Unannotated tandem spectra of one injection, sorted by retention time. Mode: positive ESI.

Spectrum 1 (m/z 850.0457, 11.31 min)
|peak_mz|Int.|
|:-:|:-:|
|203.9353|8|
|256.9599|7|
|299.8878|9|
|563.9678|9|
|655.9841|10|
|675.9816|12|
|807.9342|20|
|808.0030|100|
|809.0120|10|
|850.0505|55|

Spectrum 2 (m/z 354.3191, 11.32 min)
|peak_mz|Int.|
|:-:|:-:|
|117.0740|14|
|121.0684|14|
|131.0909|20|
|149.0971|16|
|310.3126|14|
|313.2862|22|
|331.3002|44|
|332.3085|30|
|349.3186|22|
|354.3212|100|

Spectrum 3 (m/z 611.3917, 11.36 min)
|peak_mz|Int.|
|:-:|:-:|
|81.0314|4|
|87.0420|8|
|229.1428|4|
|258.1605|3|
|287.1845|3|
|372.2440|4|
|588.8799|7|
|608.9183|15|
|609.4106|9|
|611.3896|100|

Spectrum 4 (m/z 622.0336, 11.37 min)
|peak_mz|Int.|
|:-:|:-:|
|175.1458|14|
|185.8762|10|
|247.0996|9|
|284.0936|10|
|284.7975|10|
|291.2059|9|
|579.6843|12|
|619.3676|33|
|620.3712|13|
|622.0323|100|

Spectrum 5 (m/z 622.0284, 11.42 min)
|peak_mz|Int.|
|:-:|:-:|
|81.0351|16|
|161.0812|10|
|184.8912|11|
|332.9535|12|
|408.2627|11|
|536.6989|11|
|540.0095|23|
|619.3609|27|
|619.5252|12|
|622.0310|100|

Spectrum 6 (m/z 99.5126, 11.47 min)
|peak_mz|Int.|
|:-:|:-:|
|88.0037|44|
|96.0074|12|
|97.0092|100|

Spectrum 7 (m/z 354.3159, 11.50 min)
|peak_mz|Int.|
|:-:|:-:|
|75.0268|16|
|99.0620|10|
|111.0854|13|
|131.0900|10|
|313.2914|19|
|331.3018|100|
|332.3054|11|
|343.2830|10|
|350.3218|11|
|354.3149|97|

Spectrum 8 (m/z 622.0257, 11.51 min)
|peak_mz|Int.|
|:-:|:-:|
|181.0490|9|
|299.0620|11|
|393.9669|15|
|477.9885|14|
|540.0029|13|
|619.0886|32|
|619.3688|32|
|620.1041|24|
|620.3594|27|
|622.0272|100|

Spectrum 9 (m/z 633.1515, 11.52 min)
|peak_mz|Int.|
|:-:|:-:|
|87.0451|4|
|224.0621|4|
|225.0673|3|
|267.0032|3|
|300.0659|3|
|371.1021|6|
|372.0912|4|
|373.0989|6|
|446.1215|4|
|633.1503|100|

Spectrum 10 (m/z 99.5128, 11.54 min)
|peak_mz|Int.|
|:-:|:-:|
|74.9289|6|
|88.0020|19|
|97.0102|100|
|98.0087|23|

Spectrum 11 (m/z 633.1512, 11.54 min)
|peak_mz|Int.|
|:-:|:-:|
|207.0335|3|
|223.0653|6|
|225.0426|4|
|285.0091|5|
|299.0580|4|
|371.1072|4|
|372.1095|5|
|373.0953|7|
|631.4045|3|
|633.1522|100|

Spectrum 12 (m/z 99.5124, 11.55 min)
|peak_mz|Int.|
|:-:|:-:|
|76.9323|8|
|88.0055|38|
|94.9460|15|
|97.0091|100|
|98.0032|38|

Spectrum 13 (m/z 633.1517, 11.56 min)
|peak_mz|Int.|
|:-:|:-:|
|87.0432|17|
|203.1301|3|
|227.0351|5|
|261.1720|3|
|299.0596|6|
|301.0559|4|
|372.0985|6|
|373.0993|6|
|374.0981|4|
|633.1500|100|

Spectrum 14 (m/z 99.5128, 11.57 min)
|peak_mz|Int.|
|:-:|:-:|
|75.9400|4|
|87.0086|10|
|87.9226|3|
|88.0042|18|
|92.9472|4|
|97.0097|100|

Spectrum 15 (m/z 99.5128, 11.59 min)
|peak_mz|Int.|
|:-:|:-:|
|83.9952|19|
|88.0045|77|
|96.0425|18|
|97.0068|100|
|98.0097|15|

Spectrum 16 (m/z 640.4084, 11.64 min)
|peak_mz|Int.|
|:-:|:-:|
|81.0303|3|
|87.0419|9|
|171.0084|5|
|203.1279|4|
|229.1452|4|
|367.7228|3|
|588.3730|3|
|637.9241|16|
|638.4393|13|
|640.4105|100|

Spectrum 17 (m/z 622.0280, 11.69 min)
|peak_mz|Int.|
|:-:|:-:|
|190.8989|15|
|213.1140|16|
|246.9223|13|
|247.9352|12|
|267.9402|13|
|345.8985|14|
|414.7994|16|
|619.3622|28|
|619.4146|15|
|622.0267|100|

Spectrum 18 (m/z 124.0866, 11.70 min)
|peak_mz|Int.|
|:-:|:-:|
|116.9740|5|
|124.0875|100|

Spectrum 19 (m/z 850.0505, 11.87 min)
|peak_mz|Int.|
|:-:|:-:|
|173.1362|7|
|227.9135|7|
|256.9669|9|
|543.9572|10|
|675.9768|13|
|695.9783|8|
|808.0052|100|
|809.0114|14|
|826.4592|7|
|850.0473|21|

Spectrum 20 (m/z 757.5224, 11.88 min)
|peak_mz|Int.|
|:-:|:-:|
|87.0451|5|
|117.0858|8|
|184.0754|6|
|305.8820|4|
|444.2089|4|
|711.9814|4|
|755.0287|4|
|755.0787|4|
|755.5399|13|
|757.5171|100|

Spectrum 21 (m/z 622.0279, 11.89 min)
|peak_mz|Int.|
|:-:|:-:|
|175.1346|12|
|186.9755|13|
|223.0520|28|
|284.8170|14|
|285.8150|15|
|509.1857|21|
|566.6086|12|
|619.3684|45|
|620.3743|13|
|622.0299|100|

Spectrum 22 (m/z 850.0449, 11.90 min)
|peak_mz|Int.|
|:-:|:-:|
|247.1755|9|
|319.9346|9|
|339.9404|9|
|420.8052|8|
|494.8592|8|
|695.9879|8|
|805.5362|8|
|808.0049|100|
|808.9977|26|
|850.0555|47|

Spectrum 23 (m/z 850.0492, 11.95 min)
|peak_mz|Int.|
|:-:|:-:|
|211.9399|6|
|328.0171|6|
|401.0493|6|
|451.9496|7|
|563.9639|5|
|806.4864|6|
|808.0037|100|
|808.1163|6|
|809.0285|24|
|850.0533|24|

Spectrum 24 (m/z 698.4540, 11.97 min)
|peak_mz|Int.|
|:-:|:-:|
|81.0311|2|
|87.0437|7|
|115.0758|3|
|203.1286|3|
|233.1673|2|
|675.4504|4|
|675.9497|2|
|695.9750|15|
|696.4771|18|
|698.4540|100|

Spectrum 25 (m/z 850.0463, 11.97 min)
|peak_mz|Int.|
|:-:|:-:|
|284.8143|12|
|357.2600|7|
|672.7324|5|
|675.9616|6|
|675.9921|8|
|695.9869|6|
|808.0005|100|
|808.9409|7|
|809.0009|20|
|850.0411|26|

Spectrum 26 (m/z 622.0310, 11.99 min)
|peak_mz|Int.|
|:-:|:-:|
|117.0866|22|
|184.8899|17|
|336.8952|17|
|574.6946|17|
|577.6956|16|
|605.1603|15|
|618.4131|29|
|618.9214|18|
|619.3674|87|
|622.0250|100|

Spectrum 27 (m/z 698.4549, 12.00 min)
|peak_mz|Int.|
|:-:|:-:|
|87.0428|7|
|200.1223|3|
|203.1243|2|
|229.1539|2|
|675.4495|8|
|675.9506|2|
|695.8984|2|
|695.9729|12|
|696.4792|13|
|698.4503|100|

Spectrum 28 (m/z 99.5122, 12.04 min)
|peak_mz|Int.|
|:-:|:-:|
|78.9999|13|
|87.9870|11|
|88.0049|25|
|91.0007|14|
|97.0101|100|
|98.0029|14|

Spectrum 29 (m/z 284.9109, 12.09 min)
|peak_mz|Int.|
|:-:|:-:|
|115.9692|88|
|220.8779|50|
|229.8799|50|
|233.8968|72|
|239.1281|47|
|241.0782|53|
|246.9096|77|
|262.8897|50|
|279.9096|100|
|283.2239|52|

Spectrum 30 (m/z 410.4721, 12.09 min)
|peak_mz|Int.|
|:-:|:-:|
|85.1008|3|
|131.1587|3|
|182.9982|3|
|196.0739|2|
|242.2846|2|
|282.8235|3|
|388.7893|3|
|389.7759|3|
|408.8777|5|
|410.4735|100|

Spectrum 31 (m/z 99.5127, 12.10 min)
|peak_mz|Int.|
|:-:|:-:|
|75.9078|17|
|88.0022|24|
|96.9746|15|
|97.0107|100|
|98.0055|20|

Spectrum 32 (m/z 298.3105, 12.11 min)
|peak_mz|Int.|
|:-:|:-:|
|124.1187|6|
|162.8970|5|
|162.9129|8|
|233.8994|9|
|235.8997|12|
|253.9043|6|
|256.9144|5|
|273.9787|8|
|280.2619|5|
|298.3141|100|

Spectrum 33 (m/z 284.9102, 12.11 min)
|peak_mz|Int.|
|:-:|:-:|
|101.0627|54|
|116.9678|43|
|230.8708|58|
|233.8990|48|
|235.8992|61|
|238.8805|64|
|240.8822|65|
|261.8940|100|
|279.9017|51|
|281.8930|64|

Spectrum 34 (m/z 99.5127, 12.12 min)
|peak_mz|Int.|
|:-:|:-:|
|87.5070|8|
|88.0062|24|
|97.0098|83|
|97.5167|16|
|99.5145|100|

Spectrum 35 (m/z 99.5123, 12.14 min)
|peak_mz|Int.|
|:-:|:-:|
|88.0032|100|
|97.0115|69|
|98.0066|21|

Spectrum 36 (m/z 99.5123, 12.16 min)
|peak_mz|Int.|
|:-:|:-:|
|88.0058|10|
|89.0016|8|
|97.0089|100|
|97.1200|8|

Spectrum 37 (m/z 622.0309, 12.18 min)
|peak_mz|Int.|
|:-:|:-:|
|117.0908|13|
|249.0816|13|
|370.9622|12|
|515.3125|13|
|539.9930|13|
|593.4372|13|
|619.3710|84|
|619.4401|13|
|620.3871|12|
|622.0256|100|

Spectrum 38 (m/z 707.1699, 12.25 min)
|peak_mz|Int.|
|:-:|:-:|
|87.0432|31|
|117.0904|29|
|439.2057|33|
|495.2685|29|
|551.3276|20|
|607.3774|23|
|608.4029|14|
|663.4551|32|
|705.4599|33|
|707.1672|100|

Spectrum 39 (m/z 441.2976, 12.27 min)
|peak_mz|Int.|
|:-:|:-:|
|352.6828|14|
|353.6782|12|
|354.1760|6|
|380.8015|6|
|389.7089|21|
|390.7052|11|
|391.2172|11|
|438.4637|12|
|439.4667|8|
|441.3004|100|

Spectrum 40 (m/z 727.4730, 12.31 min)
|peak_mz|Int.|
|:-:|:-:|
|383.1402|3|
|439.2095|3|
|608.3887|3|
|664.4555|5|
|685.4343|100|
|686.4426|37|
|687.4392|9|
|724.9980|4|
|725.4894|3|
|727.4753|21|

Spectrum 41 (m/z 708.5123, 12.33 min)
|peak_mz|Int.|
|:-:|:-:|
|439.2015|47|
|495.2648|57|
|551.3344|48|
|663.4553|98|
|664.4512|47|
|705.4661|47|
|705.7995|73|
|706.1409|43|
|706.4747|34|
|708.5208|100|

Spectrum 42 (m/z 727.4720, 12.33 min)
|peak_mz|Int.|
|:-:|:-:|
|440.2090|3|
|496.2704|5|
|664.4564|9|
|665.4645|3|
|685.3031|3|
|685.4349|100|
|686.4398|45|
|687.4459|11|
|704.4653|3|
|727.4753|19|

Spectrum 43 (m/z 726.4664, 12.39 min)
|peak_mz|Int.|
|:-:|:-:|
|439.2075|7|
|495.2669|12|
|551.3348|2|
|607.3857|4|
|608.3954|3|
|663.4554|12|
|664.4556|7|
|685.4352|100|
|686.4401|38|
|687.4376|7|

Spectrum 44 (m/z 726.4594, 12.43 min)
|peak_mz|Int.|
|:-:|:-:|
|439.2007|7|
|495.2650|9|
|551.3304|6|
|607.3954|6|
|608.3920|6|
|663.4551|9|
|664.4554|6|
|685.4355|100|
|686.4401|41|
|687.4407|8|

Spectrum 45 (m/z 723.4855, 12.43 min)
|peak_mz|Int.|
|:-:|:-:|
|439.2027|9|
|495.2684|10|
|551.3265|8|
|607.3926|15|
|663.4585|18|
|664.4595|9|
|685.3528|5|
|685.4373|100|
|686.4416|34|
|687.4398|4|

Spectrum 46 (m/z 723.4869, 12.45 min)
|peak_mz|Int.|
|:-:|:-:|
|383.1430|5|
|439.1989|5|
|495.2640|7|
|551.3286|10|
|607.3865|10|
|663.4541|19|
|664.4516|8|
|685.4362|100|
|686.4410|27|
|687.4458|8|

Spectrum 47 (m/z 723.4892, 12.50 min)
|peak_mz|Int.|
|:-:|:-:|
|439.2018|6|
|495.2714|9|
|496.2686|5|
|551.3316|9|
|607.3931|7|
|663.4506|20|
|664.4600|8|
|685.4379|100|
|686.4420|32|
|720.0114|4|

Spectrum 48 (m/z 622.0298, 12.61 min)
|peak_mz|Int.|
|:-:|:-:|
|87.0418|11|
|184.8875|12|
|190.9055|17|
|235.1691|14|
|393.9719|10|
|475.9940|10|
|618.9144|10|
|619.3700|60|
|620.3809|31|
|622.0335|100|

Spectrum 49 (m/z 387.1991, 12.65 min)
|peak_mz|Int.|
|:-:|:-:|
|114.9458|9|
|132.9888|9|
|142.0898|9|
|286.9972|9|
|296.1930|11|
|339.3443|12|
|341.1889|14|
|385.2209|11|
|385.2585|41|
|387.2002|100|

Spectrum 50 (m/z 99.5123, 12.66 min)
|peak_mz|Int.|
|:-:|:-:|
|88.0043|16|
|91.0068|13|
|97.0086|100|

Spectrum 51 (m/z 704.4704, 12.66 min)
|peak_mz|Int.|
|:-:|:-:|
|99.0790|4|
|157.1210|5|
|184.0717|8|
|652.4458|4|
|681.4794|5|
|682.4737|4|
|701.5674|5|
|701.9927|11|
|702.4911|17|
|704.4702|100|

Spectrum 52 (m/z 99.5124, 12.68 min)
|peak_mz|Int.|
|:-:|:-:|
|89.0033|29|
|97.0088|100|

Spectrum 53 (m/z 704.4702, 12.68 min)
|peak_mz|Int.|
|:-:|:-:|
|81.0299|4|
|157.1214|4|
|184.0731|14|
|215.1662|4|
|429.2889|4|
|681.4596|6|
|701.5488|5|
|701.9913|22|
|702.4984|21|
|704.4702|100|

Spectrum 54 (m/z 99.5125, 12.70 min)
|peak_mz|Int.|
|:-:|:-:|
|88.0045|100|
|89.0035|42|
|96.9818|31|
|97.0094|94|
|98.0055|85|

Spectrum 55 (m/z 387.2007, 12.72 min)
|peak_mz|Int.|
|:-:|:-:|
|90.9779|10|
|149.0402|8|
|190.8329|8|
|229.1893|8|
|284.8095|15|
|341.1854|10|
|385.2102|17|
|385.2511|39|
|385.2997|21|
|387.2016|100|

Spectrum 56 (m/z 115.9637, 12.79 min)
|peak_mz|Int.|
|:-:|:-:|
|74.9370|19|
|92.9473|8|
|97.0986|8|
|102.9464|6|
|110.9578|20|
|115.9631|100|

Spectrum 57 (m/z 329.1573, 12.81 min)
|peak_mz|Int.|
|:-:|:-:|
|193.8819|11|
|199.1445|11|
|220.8631|11|
|258.8952|11|
|281.9022|18|
|282.9037|26|
|283.1503|14|
|284.8114|13|
|286.9009|15|
|329.1605|100|

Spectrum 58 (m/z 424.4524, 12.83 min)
|peak_mz|Int.|
|:-:|:-:|
|116.0999|3|
|184.0672|3|
|200.2006|8|
|226.0355|3|
|228.2339|3|
|229.2103|2|
|234.1868|3|
|256.2610|6|
|286.1160|3|
|424.4513|100|

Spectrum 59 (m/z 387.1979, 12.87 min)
|peak_mz|Int.|
|:-:|:-:|
|80.9459|18|
|162.9066|11|
|190.9008|19|
|245.0468|10|
|276.9506|12|
|338.8694|10|
|341.1989|20|
|385.2596|53|
|385.2934|17|
|387.2023|100|

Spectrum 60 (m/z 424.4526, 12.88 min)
|peak_mz|Int.|
|:-:|:-:|
|114.1338|3|
|172.1669|3|
|200.2045|11|
|201.2038|3|
|240.2319|5|
|256.2740|4|
|284.8111|4|
|374.7874|3|
|403.7159|3|
|424.4534|100|

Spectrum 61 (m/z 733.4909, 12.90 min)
|peak_mz|Int.|
|:-:|:-:|
|81.0313|4|
|101.0968|4|
|235.1535|3|
|371.2418|3|
|710.4855|5|
|710.9875|4|
|730.4935|4|
|731.0139|16|
|731.5127|13|
|733.4894|100|

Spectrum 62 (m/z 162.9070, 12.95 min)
|peak_mz|Int.|
|:-:|:-:|
|116.9725|18|
|117.9801|24|
|119.9800|13|
|126.9603|8|
|127.9707|10|
|136.9868|9|
|139.9635|9|
|145.9535|5|
|151.9891|9|
|162.9046|100|

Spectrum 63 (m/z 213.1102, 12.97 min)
|peak_mz|Int.|
|:-:|:-:|
|97.0999|10|
|130.0868|22|
|169.9683|10|
|170.9485|5|
|213.1090|100|

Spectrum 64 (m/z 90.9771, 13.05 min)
|peak_mz|Int.|
|:-:|:-:|
|88.0044|100|

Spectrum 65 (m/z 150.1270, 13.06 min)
|peak_mz|Int.|
|:-:|:-:|
|80.9488|8|
|82.9459|10|
|121.9583|12|
|132.0656|14|
|136.1062|14|
|150.1301|100|

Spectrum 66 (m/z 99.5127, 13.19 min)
|peak_mz|Int.|
|:-:|:-:|
|74.9356|4|
|78.9987|4|
|88.0050|34|
|92.0076|7|
|92.9416|5|
|96.0088|3|
|97.0102|100|
|98.0064|27|

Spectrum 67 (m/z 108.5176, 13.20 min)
|peak_mz|Int.|
|:-:|:-:|
|84.0012|5|
|96.0119|17|
|97.0105|22|
|98.0144|100|
|98.1096|10|
|100.0116|22|
|106.0131|37|

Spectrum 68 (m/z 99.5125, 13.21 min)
|peak_mz|Int.|
|:-:|:-:|
|88.0047|26|
|89.0015|3|
|92.9465|2|
|93.0024|3|
|96.0094|1|
|97.0095|100|
|97.0730|3|
|98.0094|11|

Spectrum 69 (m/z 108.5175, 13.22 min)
|peak_mz|Int.|
|:-:|:-:|
|90.8765|12|
|97.0080|33|
|98.0156|100|
|106.0159|13|

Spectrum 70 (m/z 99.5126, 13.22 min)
|peak_mz|Int.|
|:-:|:-:|
|78.9995|10|
|88.0050|30|
|89.0038|6|
|92.0020|2|
|92.9482|3|
|96.0102|3|
|97.0102|100|
|98.0071|10|

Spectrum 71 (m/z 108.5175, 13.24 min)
|peak_mz|Int.|
|:-:|:-:|
|87.0015|14|
|88.0032|9|
|89.0103|8|
|97.0081|37|
|98.0127|78|
|100.0150|27|
|106.0148|100|

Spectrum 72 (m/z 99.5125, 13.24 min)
|peak_mz|Int.|
|:-:|:-:|
|78.9974|2|
|79.9966|2|
|88.0037|25|
|88.9988|2|
|92.9446|2|
|96.0103|3|
|97.0097|100|
|98.0071|5|

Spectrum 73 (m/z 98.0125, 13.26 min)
|peak_mz|Int.|
|:-:|:-:|
|87.0021|13|
|88.0032|100|
|92.9493|27|
|95.0107|17|

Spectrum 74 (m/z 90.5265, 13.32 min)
|peak_mz|Int.|
|:-:|:-:|
|79.0176|46|
|80.1101|13|
|83.9153|21|
|87.0044|59|
|88.0053|70|
|88.0220|100|

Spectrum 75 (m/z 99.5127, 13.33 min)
|peak_mz|Int.|
|:-:|:-:|
|87.0051|27|
|88.0048|34|
|88.0241|19|
|89.0102|7|
|96.0066|16|
|97.0098|100|
|98.0072|15|

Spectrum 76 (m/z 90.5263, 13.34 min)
|peak_mz|Int.|
|:-:|:-:|
|77.0078|14|
|77.9985|11|
|78.9631|13|
|79.0200|90|
|82.0107|11|
|86.0180|10|
|87.0034|14|
|87.9990|13|
|88.0240|100|
|89.0117|11|

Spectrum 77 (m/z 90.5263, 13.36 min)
|peak_mz|Int.|
|:-:|:-:|
|77.0137|9|
|79.0177|53|
|85.0447|3|
|87.0048|59|
|88.0067|49|
|88.0241|100|
|89.0003|6|
|89.0246|10|

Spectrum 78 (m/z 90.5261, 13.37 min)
|peak_mz|Int.|
|:-:|:-:|
|74.9366|8|
|77.0118|7|
|77.9990|4|
|79.0027|10|
|79.0188|41|
|80.0175|4|
|87.0056|45|
|88.0233|100|
|89.0008|8|

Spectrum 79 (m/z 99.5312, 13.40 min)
|peak_mz|Int.|
|:-:|:-:|
|78.0008|10|
|78.9987|16|
|79.0208|14|
|86.0179|11|
|87.0037|100|
|88.0041|53|
|90.0059|16|
|96.0099|47|
|97.0100|78|
|97.0272|15|

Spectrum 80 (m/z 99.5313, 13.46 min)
|peak_mz|Int.|
|:-:|:-:|
|74.9376|31|
|79.0176|34|
|83.8823|15|
|87.0050|71|
|88.0059|25|
|88.0225|20|
|96.0099|100|
|96.0679|16|
|97.0106|76|
|98.0263|15|

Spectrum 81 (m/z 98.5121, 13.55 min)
|peak_mz|Int.|
|:-:|:-:|
|85.1213|4|
|85.9620|4|
|87.0047|100|
|88.0091|11|
|89.9644|4|
|96.0087|77|
|97.0105|32|

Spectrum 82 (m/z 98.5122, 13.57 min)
|peak_mz|Int.|
|:-:|:-:|
|86.0028|5|
|87.0033|21|
|89.0048|5|
|95.0112|6|
|96.0095|100|
|97.0063|10|

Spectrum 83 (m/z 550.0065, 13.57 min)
|peak_mz|Int.|
|:-:|:-:|
|113.9625|10|
|114.9610|7|
|115.9597|25|
|133.9654|11|
|385.4589|7|
|505.3754|7|
|526.9913|100|
|527.5014|11|
|537.4952|9|
|538.5023|14|

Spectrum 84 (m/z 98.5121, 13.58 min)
|peak_mz|Int.|
|:-:|:-:|
|82.9975|4|
|86.0082|10|
|87.0051|100|
|87.0997|4|
|90.0063|3|
|90.9448|11|
|90.9643|3|
|93.0036|4|
|95.0113|9|
|96.0091|80|

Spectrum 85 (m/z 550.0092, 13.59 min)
|peak_mz|Int.|
|:-:|:-:|
|115.9608|15|
|133.9694|33|
|188.9552|13|
|250.9115|14|
|299.9178|9|
|526.9929|100|
|527.4959|27|
|530.9816|10|
|538.4952|18|
|543.9598|11|

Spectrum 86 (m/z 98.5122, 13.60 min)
|peak_mz|Int.|
|:-:|:-:|
|74.9313|4|
|77.0158|4|
|77.9968|8|
|86.0075|3|
|87.0051|52|
|89.0001|3|
|95.0116|19|
|96.0089|100|
|96.0770|4|
|97.0101|15|

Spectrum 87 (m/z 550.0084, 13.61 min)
|peak_mz|Int.|
|:-:|:-:|
|115.9612|14|
|133.9730|14|
|151.9833|7|
|321.9337|10|
|453.9482|8|
|526.9947|100|
|527.4949|12|
|527.9841|7|
|536.9969|23|
|538.4937|19|

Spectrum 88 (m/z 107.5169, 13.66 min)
|peak_mz|Int.|
|:-:|:-:|
|77.0025|31|
|77.9998|35|
|87.0060|35|
|88.9526|30|
|95.0092|31|
|96.0095|100|
|98.0070|42|
|105.9613|54|

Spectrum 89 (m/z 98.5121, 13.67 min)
|peak_mz|Int.|
|:-:|:-:|
|78.0000|9|
|86.0102|5|
|86.9374|2|
|87.0047|76|
|88.0252|3|
|90.9484|14|
|91.9492|2|
|95.0142|4|
|96.0095|100|
|97.0093|2|

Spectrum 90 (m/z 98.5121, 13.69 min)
|peak_mz|Int.|
|:-:|:-:|
|78.0014|5|
|82.9955|2|
|86.0057|4|
|87.0042|73|
|87.0976|2|
|88.0041|4|
|90.0077|2|
|90.9483|11|
|95.0111|7|
|96.0098|100|

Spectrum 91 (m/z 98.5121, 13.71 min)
|peak_mz|Int.|
|:-:|:-:|
|77.9998|3|
|81.9974|2|
|86.0055|8|
|87.0043|100|
|89.9514|1|
|90.9473|6|
|95.0107|8|
|96.0094|79|
|97.0104|2|

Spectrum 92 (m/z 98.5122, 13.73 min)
|peak_mz|Int.|
|:-:|:-:|
|77.9972|8|
|86.0026|1|
|87.0044|100|
|87.0267|3|
|89.0065|2|
|90.0104|3|
|90.9453|5|
|92.9508|2|
|95.0119|6|
|96.0093|99|

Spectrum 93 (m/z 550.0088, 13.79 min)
|peak_mz|Int.|
|:-:|:-:|
|115.9593|8|
|133.9693|33|
|151.9799|7|
|247.9334|4|
|248.9176|6|
|526.4937|8|
|526.9912|100|
|527.4933|29|
|527.9975|7|
|538.5004|10|

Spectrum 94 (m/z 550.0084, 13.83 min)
|peak_mz|Int.|
|:-:|:-:|
|115.9582|17|
|133.9686|10|
|151.9799|4|
|525.9964|7|
|526.9929|100|
|527.4939|25|
|528.0056|4|
|538.5007|18|
|538.9919|5|
|539.9968|4|

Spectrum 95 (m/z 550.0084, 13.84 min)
|peak_mz|Int.|
|:-:|:-:|
|115.9594|26|
|133.9702|22|
|247.9278|3|
|321.9289|5|
|525.9954|9|
|526.4955|4|
|526.9926|100|
|527.4944|32|
|527.9954|7|
|538.4924|10|

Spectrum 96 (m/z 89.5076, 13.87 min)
|peak_mz|Int.|
|:-:|:-:|
|78.0001|3|
|82.9954|1|
|84.0064|1|
|86.0072|12|
|87.0041|100|
|88.0055|2|

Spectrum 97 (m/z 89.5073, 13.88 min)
|peak_mz|Int.|
|:-:|:-:|
|77.9995|5|
|86.0062|11|
|86.9510|1|
|86.9771|2|
|87.0047|100|
|87.0703|2|
|88.0069|2|

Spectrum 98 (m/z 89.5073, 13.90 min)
|peak_mz|Int.|
|:-:|:-:|
|77.9990|3|
|86.0088|9|
|87.0044|100|
|87.1179|1|

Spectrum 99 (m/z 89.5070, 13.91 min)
|peak_mz|Int.|
|:-:|:-:|
|77.9999|5|
|86.0065|7|
|87.0044|100|
|88.0017|2|

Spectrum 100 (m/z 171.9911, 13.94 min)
|peak_mz|Int.|
|:-:|:-:|
|104.0084|21|
|107.9496|21|
|130.0076|36|
|131.9724|23|
|132.0017|34|
|148.0186|34|
|148.9775|100|
|149.9401|30|
|149.9809|26|
|150.0159|75|

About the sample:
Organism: Mus musculus
MS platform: maXis
Sample: material: urine; treatment: saline, Streptococcus
Project: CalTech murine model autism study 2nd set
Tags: mouse, autism, fecal, brain, placenta, intestine
